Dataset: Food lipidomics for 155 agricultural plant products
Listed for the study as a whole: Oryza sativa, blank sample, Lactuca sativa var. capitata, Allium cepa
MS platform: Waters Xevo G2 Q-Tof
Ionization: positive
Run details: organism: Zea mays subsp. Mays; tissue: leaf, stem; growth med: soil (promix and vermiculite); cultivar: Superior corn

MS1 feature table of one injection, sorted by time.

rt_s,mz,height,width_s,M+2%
638,948.8812,5.0e2,2,-
638,193.1423,1.4e3,3,-
638,936.8866,9.3e2,7,-
638,876.8045,8.7e2,2,-
638,808.7610,7.6e2,3,-
638,400.3493,5.1e2,5,-
639,878.8198,7.7e2,4,-
639,846.7345,6.4e2,2,-
639,715.5058,6.4e2,3,-
639,823.7756,5.6e2,2,-
639,863.7842,5.0e2,2,-
639,920.8474,5.0e2,2,-
639,712.4861,8.3e2,3,-
639,864.7907,7.4e2,2,-
639,477.3635,5.1e2,2,-
639,806.7361,4.7e2,9,-
639,792.7000,4.6e2,5,-
639,836.7463,1.1e3,2,-
639,835.7626,7.7e2,2,-
639,821.7390,6.7e2,7,-
639,768.7029,6.5e2,4,-
640,129.1035,1.7e3,14,-
640,279.1566,1.1e3,4,-
640,125.1028,7.0e2,3,-
640,823.7371,9.0e2,2,-
640,267.1429,8.3e2,3,-
640,820.7537,6.5e2,3,-
640,864.8092,6.0e2,3,-
640,935.8811,1.8e3,11,-
640,862.7705,8.2e2,2,-
640,393.2863,5.9e2,4,-
640,876.7905,4.7e2,2,-
640,688.4950,9.8e2,8,-
640,865.7843,7.7e2,2,-
640,517.2858,7.7e2,2,-
640,413.2692,7.3e2,1,-
640,151.0960,7.2e2,5,-
640,848.7509,7.2e2,4,-
640,972.8855,6.0e2,4,-
640,179.0687,5.2e2,4,-
640,880.8144,4.9e2,3,-
641,794.7263,1.3e3,3,-
641,371.3143,8.9e2,3,-
641,241.7018,7.9e2,3,-
641,766.6798,5.7e2,1,-
641,229.1989,5.1e2,1,-
641,823.7526,1.2e3,2,-
641,923.8812,1.1e3,3,-
641,517.3090,9.9e2,3,-
641,444.4007,6.9e2,3,-
641,740.6735,6.8e2,2,-
641,796.7308,1.4e3,4,-
641,400.3443,7.2e2,1,-
641,707.7356,6.8e2,6,-
641,894.8449,6.4e2,5,-
641,754.6970,6.3e2,1,-
641,384.3487,5.5e2,5,-
641,835.7561,5.3e2,3,-
641,275.2563,4.8e2,3,-
641,811.7661,1.1e3,3,-
641,338.3521,9.3e2,2,-
641,477.3704,6.9e2,2,-
641,199.1694,5.6e2,1,-
641,768.7300,4.7e2,4,-
642,427.3801,2.1e3,7,-
642,420.3190,1.6e3,15,-
642,806.7251,8.3e2,2,-
642,171.1333,7.0e2,2,-
642,536.4318,4.9e2,7,-
642,950.8701,4.6e2,2,-
642,279.1586,1.7e3,12,-
642,834.7381,8.2e2,2,-
642,207.1605,5.4e2,5,-
642,864.7793,5.2e2,5,-
642,850.7824,1.5e3,8,-
642,876.8033,6.7e2,5,-
642,715.4976,5.6e2,2,-
642,441.2993,5.3e2,3,-
642,708.7241,5.2e2,2,-
642,447.3486,5.2e2,5,-
642,909.8518,4.8e2,1,-
642,427.3745,2.0e3,4,-
642,836.7762,1.0e3,2,-
643,824.7555,1.4e3,3,-
643,820.7280,1.2e3,1,-
643,688.4934,1.0e3,1,-
643,449.3383,9.4e2,4,-
643,309.2283,6.8e2,5,-
643,167.0340,6.1e2,2,-
643,195.1217,5.3e2,2,-
643,517.2948,1.7e3,3,-
643,251.1843,1.6e3,7,-
643,780.6984,9.4e2,3,-
643,413.2635,8.2e2,3,-
643,851.8135,7.0e2,4,-
643,796.7400,1.4e3,13,-
643,823.7523,1.1e3,3,-
643,338.3434,1.1e3,6,-
643,279.1611,1.0e3,6,-
643,691.5031,1.0e3,6,-
643,782.7258,9.3e2,6,-
643,961.9066,8.8e2,4,-
643,139.0516,8.5e2,2,-
643,433.3257,7.1e2,1,-
643,852.7853,6.8e2,2,-
643,948.9121,6.5e2,3,-
643,839.7610,5.7e2,2,-
644,808.7357,1.6e3,5,-
644,188.9523,1.3e3,2,-
644,848.7683,9.3e2,7,-
644,536.4417,9.3e2,3,-
644,428.3798,8.6e2,3,-
644,229.2033,7.4e2,4,-
644,179.0686,6.5e2,2,-
644,781.7137,6.1e2,5,-
644,190.9583,2.2e3,19,-
644,399.3421,1.3e3,6,-
644,878.8085,1.2e3,3,-
644,690.5156,1.0e3,3,-
644,117.0913,8.5e2,2,-
644,820.7375,8.3e2,3,-
644,400.3497,7.5e2,2,-
644,119.0898,6.3e2,2,-
644,485.4357,5.6e2,3,-
644,586.5431,4.8e2,1,-
644,923.8899,1.1e3,3,-
644,851.7730,8.5e2,3,-
644,163.1326,4.7e2,12,-
644,810.7521,1.4e3,7,-
644,866.8033,6.0e2,4,-
645,888.8504,1.2e3,1,-
645,838.7860,1.0e3,7,-
645,809.7329,7.3e2,3,-
645,783.7221,5.2e2,4,-
645,806.7097,5.1e2,4,-
645,875.7832,4.8e2,2,-
645,961.8960,2.1e3,4,-
645,386.3999,8.5e2,1,-
646,228.1974,2.2e3,7,-
646,794.6980,9.0e2,3,-
646,795.7165,7.4e2,3,-
646,851.7887,6.8e2,9,-
646,838.7652,6.7e2,3,-
646,188.9630,1.4e3,4,-
646,794.7355,9.0e2,3,-
646,975.8908,7.8e2,1,-
646,987.9114,5.8e2,3,-
646,205.0907,5.0e2,7,-
646,960.8920,2.2e3,10,-
646,822.7508,1.6e3,13,-
646,267.1448,9.2e2,4,-
646,795.7288,7.4e2,9,-
646,693.4394,5.5e2,5,-
646,689.4895,4.7e2,3,-
646,934.8627,2.1e3,3,-
646,714.4997,1.1e3,8,-
646,139.0464,1.1e3,2,-
646,444.4060,8.1e2,10,-
646,768.6949,8.1e2,5,-
646,780.7034,6.3e2,3,-
646,923.9087,6.2e2,2,-
646,716.5106,5.1e2,6,-
647,427.3749,1.7e3,4,-
647,399.3420,1.6e3,4,-
647,102.0920,6.3e2,11,-
647,837.7729,6.2e2,2,-
647,936.8900,6.0e2,6,-
647,963.8896,5.8e2,7,-
647,127.1126,5.4e2,5,-
647,834.7494,7.5e2,6,-
647,768.7083,7.2e2,5,-
647,695.4645,6.2e2,4,-
647,924.8731,5.9e2,7,-
647,782.7150,7.9e2,6,-
647,975.7110,7.8e2,4,-
647,450.3463,6.0e2,7,-
647,732.7590,5.1e2,3,-
648,891.7672,1.2e3,4,-
648,975.6796,1.1e3,6,-
648,977.9112,7.7e2,3,-
648,825.7694,7.5e2,15,-
648,393.2910,5.9e2,4,-
648,811.7520,5.6e2,3,-
649,927.8544,2.1e3,6,-
649,978.6951,7.0e2,5,-
649,862.7979,6.5e2,5,-
649,977.7097,1.4e3,5,-
649,809.7230,1.1e3,4,-
649,151.0978,9.4e2,21,-
649,901.8029,5.5e2,3,-
650,850.7922,1.5e3,5,-
650,891.8021,1.3e3,5,-
650,688.4872,9.0e2,5,-
650,852.8040,6.2e2,6,-
650,987.9267,6.0e2,3,-
650,151.1014,5.4e2,6,-
650,929.8745,5.2e2,5,-
650,427.3798,2.0e3,6,-
650,810.7455,1.2e3,5,-
650,823.7608,8.4e2,6,-
650,371.3073,6.1e2,4,-
650,796.7015,5.5e2,3,-
650,920.8360,5.5e2,4,-
650,918.8002,5.2e2,3,-
651,948.8735,1.1e3,3,-
651,862.7812,8.7e2,5,-
651,892.7720,6.3e2,2,-
651,1001.7101,5.4e2,5,-
651,163.1354,7.7e2,2,-
651,975.7359,7.4e2,2,-
651,878.8151,6.1e2,6,-
651,797.7209,5.7e2,2,-
651,226.1839,4.7e2,2,-
652,102.0886,1.0e3,4,-
652,977.6939,9.2e2,4,-
652,715.5071,6.6e2,6,-
652,837.7885,5.9e2,4,-
652,691.5147,5.0e2,3,-
652,986.9109,1.4e3,2,-
652,449.3435,1.2e3,3,-
652,794.7049,8.3e2,3,-
652,976.6931,7.2e2,1,-
652,820.7357,6.8e2,1,-
652,768.6820,5.5e2,2,-
652,1002.7170,5.0e2,4,-
652,961.8886,5.0e2,2,-
652,836.7528,1.3e3,5,-
652,241.2062,1.3e3,3,-
652,782.7269,1.1e3,4,-
652,327.0816,6.1e2,3,-
652,111.0927,5.8e2,2,-
652,716.5386,5.6e2,2,-
653,923.8729,1.2e3,5,-
653,976.8933,9.5e2,2,-
653,954.8710,7.6e2,6,-
653,780.7039,6.9e2,3,-
653,712.4947,5.8e2,7,-
653,914.8438,1.4e3,4,-
653,517.2943,1.3e3,6,-
653,823.7470,1.0e3,7,-
653,849.7623,8.7e2,5,-
653,846.7591,5.6e2,2,-
653,949.8915,1.5e3,10,-
653,712.4761,5.7e2,3,-
653,399.3488,1.3e3,5,-
653,338.3339,8.4e2,4,-
654,690.5000,1.5e3,25,-
654,837.7609,9.4e2,5,-
654,371.3141,8.4e2,4,-
654,796.7515,8.0e2,3,-
654,953.8607,6.6e2,8,-
654,936.8979,1.0e3,2,-
654,808.7164,9.6e2,3,-
654,179.0698,8.7e2,2,-
654,356.2768,5.9e2,2,-
654,237.1694,5.9e2,6,-
654,199.1712,5.4e2,3,-
654,420.3172,1.6e3,8,-
654,835.7448,6.2e2,3,-
655,848.7702,9.7e2,2,-
655,838.7675,8.3e2,7,-
655,783.7576,7.7e2,2,-
655,986.8967,6.1e2,2,-
655,311.1669,6.0e2,2,-
655,863.7649,5.9e2,5,-
655,811.7460,5.5e2,2,-
655,536.4388,5.5e2,5,-
655,954.8544,4.7e2,3,-
655,519.2946,1.3e3,8,-
655,715.4962,1.1e3,2,-
655,768.6980,7.0e2,2,-
655,852.7933,5.8e2,2,-
655,934.8503,5.0e2,2,-
655,796.7361,1.3e3,3,-
655,810.7546,1.1e3,4,-
655,449.3353,9.9e2,3,-
655,119.0916,7.0e2,6,-
655,864.7872,6.5e2,7,-
655,413.2567,6.0e2,4,-
656,808.7490,8.6e2,2,-
656,413.2670,7.1e2,3,-
656,688.4883,6.6e2,1,-
656,117.0927,5.3e2,5,-
656,820.7425,5.0e2,2,-
656,251.1861,1.9e3,10,-
656,838.7896,1.1e3,2,-
656,171.1498,1.1e3,11,-
656,878.7947,6.6e2,3,-
656,311.1615,5.7e2,2,-
656,886.8328,7.6e2,2,-
656,852.7786,7.1e2,2,-
656,851.7874,6.7e2,1,-
656,821.7441,5.3e2,3,-
656,809.7353,7.5e2,11,-
656,167.0861,6.1e2,3,-
656,811.7601,5.3e2,2,-
657,876.7937,7.0e2,3,-
657,754.6940,5.4e2,4,-
657,179.0724,5.3e2,6,-
657,399.3636,5.0e2,2,-
657,836.7536,1.4e3,3,-
657,193.1463,1.1e3,12,-
657,517.3080,1.0e3,3,-
657,518.2977,7.5e2,2,-
657,384.3419,6.9e2,2,-
657,428.3855,6.5e2,5,-
657,783.7298,6.3e2,2,-
657,433.3362,5.7e2,3,-
657,477.3711,5.1e2,10,-
657,715.5268,4.8e2,2,-
657,114.0945,1.3e3,5,-
657,987.9134,6.3e2,2,-
657,504.3172,4.7e2,7,-
657,399.3428,1.4e3,2,-
657,444.4049,1.0e3,6,-
658,848.7657,9.8e2,2,-
658,782.7199,9.5e2,5,-
658,820.7244,8.8e2,3,-
658,849.7814,8.0e2,3,-
658,139.0511,7.4e2,10,-
658,229.2070,7.3e2,2,-
658,157.0814,7.2e2,2,-
658,795.7320,6.7e2,3,-
658,865.7747,6.1e2,2,-
658,718.5220,4.9e2,3,-
658,338.3420,2.2e3,2,-
658,822.7482,1.5e3,8,-
658,517.2890,9.6e2,2,-
658,834.7499,7.7e2,4,-
658,849.7516,5.6e2,2,-
658,987.8883,4.8e2,2,-
658,195.1303,6.1e2,4,-
659,796.7353,1.5e3,4,-
659,825.7663,6.8e2,1,-
659,267.1475,6.8e2,2,-
659,768.6994,6.8e2,3,-
659,327.0799,6.1e2,2,-
659,119.0888,4.7e2,3,-
659,517.2971,1.4e3,5,-
659,445.4088,8.6e2,2,-
659,309.2273,6.1e2,2,-
659,226.1839,5.3e2,5,-
659,205.0896,4.8e2,3,-
660,794.7123,1.7e3,2,-
660,338.3369,9.8e2,2,-
660,1125.0358,8.5e2,6,-
660,428.3800,7.7e2,3,-
660,780.7054,7.0e2,10,-
660,879.8020,5.1e2,2,-
660,820.7384,1.1e3,3,-
660,267.1445,9.7e2,8,-
660,809.7521,7.8e2,3,-
660,808.7228,7.1e2,3,-
660,413.2632,6.3e2,5,-
660,948.8828,1.1e3,4,-
660,449.3388,8.7e2,2,-
660,235.1809,5.8e2,3,-
660,825.8001,5.1e2,3,-
660,865.8102,4.9e2,7,-
661,938.8858,9.1e2,2,-
661,716.5294,8.1e2,6,-
661,766.6860,6.0e2,3,-
661,163.1313,5.0e2,2,-
661,837.7717,9.3e2,6,-
661,810.7760,6.6e2,2,-
661,823.7365,5.6e2,2,-
661,936.8843,1.7e3,6,-
661,371.3173,9.6e2,7,-
661,444.4104,6.7e2,3,-
661,876.8078,5.8e2,3,-
661,808.7367,1.3e3,5,-
661,876.7840,7.0e2,2,-
661,520.2874,6.4e2,1,-
662,193.1420,8.2e2,3,-
662,835.7520,5.2e2,3,-
662,848.7521,1.2e3,3,-
662,139.0478,8.0e2,1,-
662,119.0921,7.7e2,5,-
662,199.1717,6.8e2,6,-
662,228.1925,1.6e3,3,-
662,848.7697,9.4e2,6,-
662,837.7597,9.2e2,2,-
662,863.7779,5.6e2,3,-
663,796.7458,1.0e3,2,-
663,838.7830,8.4e2,3,-
663,393.2893,6.7e2,4,-
663,836.7655,1.1e3,4,-
663,851.7799,6.6e2,4,-
663,768.7103,6.4e2,6,-
663,421.3291,6.2e2,7,-
663,904.8270,5.2e2,1,-
663,241.2039,1.8e3,7,-
663,139.0515,9.9e2,2,-
663,267.1484,8.1e2,5,-
663,797.7387,7.8e2,7,-
663,413.2681,5.8e2,5,-
663,834.7604,6.1e2,2,-
663,974.8889,5.4e2,2,-
664,782.7413,5.6e2,3,-
664,876.7876,5.5e2,4,-
